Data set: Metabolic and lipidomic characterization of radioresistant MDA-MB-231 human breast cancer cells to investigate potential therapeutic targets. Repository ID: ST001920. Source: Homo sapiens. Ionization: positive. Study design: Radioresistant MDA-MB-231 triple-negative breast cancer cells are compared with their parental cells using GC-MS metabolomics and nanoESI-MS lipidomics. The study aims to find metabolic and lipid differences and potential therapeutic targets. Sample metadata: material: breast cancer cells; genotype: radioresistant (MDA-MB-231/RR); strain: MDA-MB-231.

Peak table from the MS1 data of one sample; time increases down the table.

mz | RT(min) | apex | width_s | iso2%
585.7 | 0.45 | 2.8e4 | 2 | -
759.7 | 0.45 | 2.8e4 | 3 | -
835.2 | 0.45 | 2.5e4 | 7 | -
596.2 | 0.45 | 2.3e4 | 1 | -
777.0 | 0.45 | 2.1e4 | 11 | -
811.5 | 0.45 | 2.1e4 | 7 | -
612.2 | 0.45 | 2.8e4 | 13 | -
744.5 | 0.45 | 2.7e4 | 5 | -
562.7 | 0.45 | 2.5e4 | 2 | -
822.6 | 0.45 | 2.2e4 | 13 | -
590.4 | 0.45 | 2.0e4 | 2 | -
1168.0 | 0.45 | 2.0e4 | 1 | -
1009.5 | 0.46 | 3.6e4 | 6 | -
815.0 | 0.46 | 3.0e4 | 9 | -
825.3 | 0.46 | 2.2e4 | 5 | -
789.5 | 0.46 | 3.2e4 | 5 | -
758.0 | 0.46 | 2.6e4 | 5 | -
579.7 | 0.46 | 2.2e4 | 3 | -
592.3 | 0.46 | 3.2e4 | 6 | -
622.7 | 0.46 | 2.6e4 | 4 | -
721.3 | 0.46 | 2.5e4 | 6 | -
897.2 | 0.46 | 2.4e4 | 4 | -
777.1 | 0.46 | 2.1e4 | 11 | -
799.7 | 0.46 | 3.3e4 | 6 | -
578.0 | 0.46 | 2.6e4 | 3 | -
762.7 | 0.46 | 2.2e4 | 1 | -
606.8 | 0.46 | 2.2e4 | 5 | -
1014.2 | 0.46 | 2.5e4 | 1 | -
790.9 | 0.46 | 2.2e4 | 11 | -
583.0 | 0.46 | 2.1e4 | 11 | -
1042.7 | 0.46 | 2.1e4 | 2 | -
608.2 | 0.47 | 3.1e4 | 4 | -
586.2 | 0.47 | 2.9e4 | 5 | -
508.7 | 0.47 | 2.8e4 | 6 | -
985.4 | 0.47 | 2.7e4 | 14 | -
685.8 | 0.47 | 2.5e4 | 5 | -
746.7 | 0.47 | 2.2e4 | 4 | -
704.8 | 0.47 | 2.0e4 | 4 | -
586.6 | 0.47 | 1.9e4 | 1 | -
594.5 | 0.47 | 3.6e4 | 2 | -
768.4 | 0.47 | 2.6e4 | 5 | -
815.6 | 0.47 | 2.4e4 | 2 | -
624.3 | 0.47 | 2.4e4 | 4 | -
609.5 | 0.47 | 3.3e4 | 4 | -
733.5 | 0.47 | 2.7e4 | 4 | -
824.6 | 0.47 | 2.3e4 | 9 | -
797.7 | 0.47 | 2.2e4 | 5 | -
508.6 | 0.47 | 2.2e4 | 5 | -
827.5 | 0.47 | 2.2e4 | 7 | -
832.0 | 0.47 | 2.4e4 | 3 | -
811.7 | 0.47 | 2.0e4 | 13 | -
616.0 | 0.47 | 1.9e4 | 10 | -
734.6 | 0.48 | 2.9e4 | 2 | -
774.3 | 0.48 | 2.6e4 | 4 | -
1035.3 | 0.48 | 2.4e4 | 9 | -
814.0 | 0.48 | 2.1e4 | 6 | -
563.4 | 0.48 | 3.8e4 | 5 | -
687.2 | 0.48 | 2.1e4 | 5 | -
735.0 | 0.48 | 1.9e4 | 4 | -
626.8 | 0.48 | 2.7e4 | 21 | -
833.2 | 0.48 | 2.6e4 | 3 | -
705.5 | 0.48 | 2.2e4 | 10 | -
835.8 | 0.48 | 2.1e4 | 1 | -
784.7 | 0.48 | 3.5e4 | 4 | -
607.2 | 0.48 | 2.3e4 | 10 | -
825.7 | 0.48 | 2.2e4 | 11 | -
641.1 | 0.48 | 2.3e4 | 7 | -
825.6 | 0.49 | 2.5e4 | 9 | -
825.0 | 0.49 | 2.2e4 | 11 | -
721.5 | 0.49 | 2.2e4 | 3 | -
780.3 | 0.49 | 2.1e4 | 1 | -
630.8 | 0.49 | 2.1e4 | 12 | -
615.5 | 0.49 | 2.0e4 | 1 | -
759.5 | 0.49 | 3.9e4 | 6 | -
799.9 | 0.49 | 3.8e4 | 3 | -
621.4 | 0.49 | 2.4e4 | 2 | -
685.2 | 0.49 | 2.4e4 | 2 | -
986.3 | 0.49 | 2.2e4 | 7 | -
640.4 | 0.49 | 2.2e4 | 4 | -
703.4 | 0.49 | 3.0e4 | 17 | -
808.5 | 0.49 | 2.4e4 | 10 | -
607.2 | 0.49 | 2.4e4 | 9 | -
810.3 | 0.49 | 2.4e4 | 5 | -
1041.6 | 0.49 | 2.2e4 | 8 | -
773.1 | 0.49 | 2.1e4 | 13 | -
832.7 | 0.49 | 3.4e4 | 8 | -
590.8 | 0.49 | 2.3e4 | 4 | -
591.0 | 0.49 | 2.3e4 | 1 | -
762.7 | 0.49 | 2.3e4 | 3 | -
817.1 | 0.50 | 3.3e4 | 12 | -
579.5 | 0.50 | 3.0e4 | 5 | -
895.9 | 0.50 | 2.7e4 | 5 | -
824.9 | 0.50 | 2.7e4 | 12 | -
592.7 | 0.50 | 3.9e4 | 5 | -
1014.3 | 0.50 | 3.3e4 | 3 | -
578.0 | 0.50 | 2.8e4 | 6 | -
831.7 | 0.50 | 2.6e4 | 3 | -
796.4 | 0.50 | 2.2e4 | 7 | -
791.2 | 0.50 | 1.9e4 | 3 | -
594.4 | 0.50 | 2.9e4 | 2 | -
822.7 | 0.50 | 2.5e4 | 4 | -
827.8 | 0.50 | 2.0e4 | 9 | -
746.4 | 0.50 | 2.9e4 | 6 | -
798.5 | 0.50 | 2.7e4 | 5 | -
920.6 | 0.50 | 2.4e4 | 1 | -
580.8 | 0.50 | 2.4e4 | 11 | -
684.1 | 0.50 | 2.4e4 | 8 | -
563.2 | 0.50 | 3.8e4 | 5 | -
623.0 | 0.50 | 2.2e4 | 9 | -
814.5 | 0.51 | 3.0e4 | 3 | -
625.0 | 0.51 | 2.8e4 | 10 | -
564.2 | 0.51 | 2.5e4 | 6 | -
1035.6 | 0.51 | 2.3e4 | 11 | -
639.9 | 0.51 | 2.1e4 | 4 | -
805.4 | 0.51 | 2.1e4 | 3 | -
782.5 | 0.51 | 2.1e4 | 6 | -
792.5 | 0.51 | 2.0e4 | 3 | -
823.1 | 0.51 | 2.9e4 | 4 | -
810.5 | 0.51 | 2.5e4 | 11 | -
1037.3 | 0.51 | 2.4e4 | 14 | -
626.7 | 0.51 | 2.3e4 | 4 | -
806.1 | 0.51 | 2.2e4 | 8 | -
687.1 | 0.51 | 2.1e4 | 5 | -
812.4 | 0.51 | 2.0e4 | 4 | -
1009.5 | 0.51 | 3.6e4 | 2 | -
799.9 | 0.51 | 3.6e4 | 5 | -
733.5 | 0.51 | 2.9e4 | 4 | -
774.9 | 0.51 | 2.8e4 | 6 | -
611.7 | 0.51 | 2.7e4 | 7 | -
579.8 | 0.51 | 2.4e4 | 6 | -
684.9 | 0.51 | 2.2e4 | 5 | -
986.3 | 0.51 | 2.2e4 | 13 | -
790.4 | 0.51 | 2.5e4 | 9 | -
598.8 | 0.51 | 2.4e4 | 11 | -
836.2 | 0.51 | 2.0e4 | 7 | -
576.5 | 0.52 | 3.3e4 | 11 | -
586.1 | 0.52 | 2.7e4 | 6 | -
808.6 | 0.52 | 2.4e4 | 4 | -
822.0 | 0.52 | 2.3e4 | 5 | -
564.9 | 0.52 | 2.2e4 | 3 | -
585.4 | 0.52 | 4.1e4 | 3 | -
759.3 | 0.52 | 2.8e4 | 2 | -
769.4 | 0.52 | 2.2e4 | 5 | -
616.8 | 0.52 | 1.9e4 | 11 | -
576.2 | 0.52 | 2.6e4 | 3 | -
826.3 | 0.52 | 2.1e4 | 6 | -
616.0 | 0.52 | 2.0e4 | 11 | -
895.7 | 0.52 | 2.8e4 | 7 | -
612.5 | 0.52 | 2.6e4 | 4 | -
832.7 | 0.52 | 2.6e4 | 11 | -
830.9 | 0.52 | 2.2e4 | 7 | -
508.7 | 0.52 | 2.5e4 | 3 | -
831.9 | 0.52 | 2.3e4 | 12 | -
608.4 | 0.53 | 3.8e4 | 6 | -
816.8 | 0.53 | 3.3e4 | 3 | -
895.9 | 0.53 | 2.6e4 | 2 | -
684.3 | 0.53 | 2.2e4 | 3 | -
627.9 | 0.53 | 2.1e4 | 8 | -
719.9 | 0.53 | 1.9e4 | 1 | -
1036.2 | 0.53 | 2.5e4 | 5 | -
776.2 | 0.53 | 2.4e4 | 10 | -
806.5 | 0.53 | 2.4e4 | 6 | -
796.9 | 0.53 | 2.3e4 | 6 | -
590.6 | 0.53 | 2.3e4 | 5 | -
623.2 | 0.53 | 2.0e4 | 6 | -
1009.1 | 0.53 | 3.3e4 | 2 | -
594.2 | 0.53 | 3.7e4 | 2 | -
758.9 | 0.53 | 3.5e4 | 8 | -
815.5 | 0.53 | 2.9e4 | 7 | -
584.4 | 0.53 | 2.4e4 | 4 | -
808.4 | 0.53 | 2.2e4 | 10 | -
774.9 | 0.53 | 3.3e4 | 5 | -
1036.5 | 0.53 | 3.0e4 | 2 | -
985.2 | 0.53 | 2.7e4 | 5 | -
704.4 | 0.53 | 2.6e4 | 6 | -
790.9 | 0.53 | 2.3e4 | 1 | -
612.9 | 0.54 | 2.9e4 | 11 | -
810.5 | 0.54 | 2.3e4 | 12 | -
797.4 | 0.54 | 2.1e4 | 2 | -
748.3 | 0.54 | 2.0e4 | 12 | -
821.2 | 0.54 | 2.5e4 | 4 | -
1035.0 | 0.54 | 2.5e4 | 9 | -
1038.6 | 0.54 | 1.9e4 | 6 | -
821.6 | 0.54 | 1.9e4 | 1 | -
532.2 | 0.54 | 3.4e4 | 11 | -
1031.6 | 0.54 | 2.1e4 | 1 | -
813.7 | 0.54 | 2.0e4 | 4 | -
720.3 | 0.54 | 3.9e4 | 8 | -
817.4 | 0.54 | 3.4e4 | 2 | -
895.7 | 0.54 | 2.9e4 | 2 | -
759.7 | 0.54 | 2.4e4 | 4 | -
843.6 | 0.54 | 2.0e4 | 4 | -
611.2 | 0.55 | 3.7e4 | 5 | -
615.9 | 0.55 | 2.7e4 | 4 | -
814.5 | 0.55 | 2.6e4 | 16 | -
595.6 | 0.55 | 2.6e4 | 15 | -
730.5 | 0.55 | 2.3e4 | 10 | -
796.3 | 0.55 | 2.2e4 | 2 | -
590.8 | 0.55 | 3.0e4 | 5 | -
1036.2 | 0.55 | 2.5e4 | 12 | -
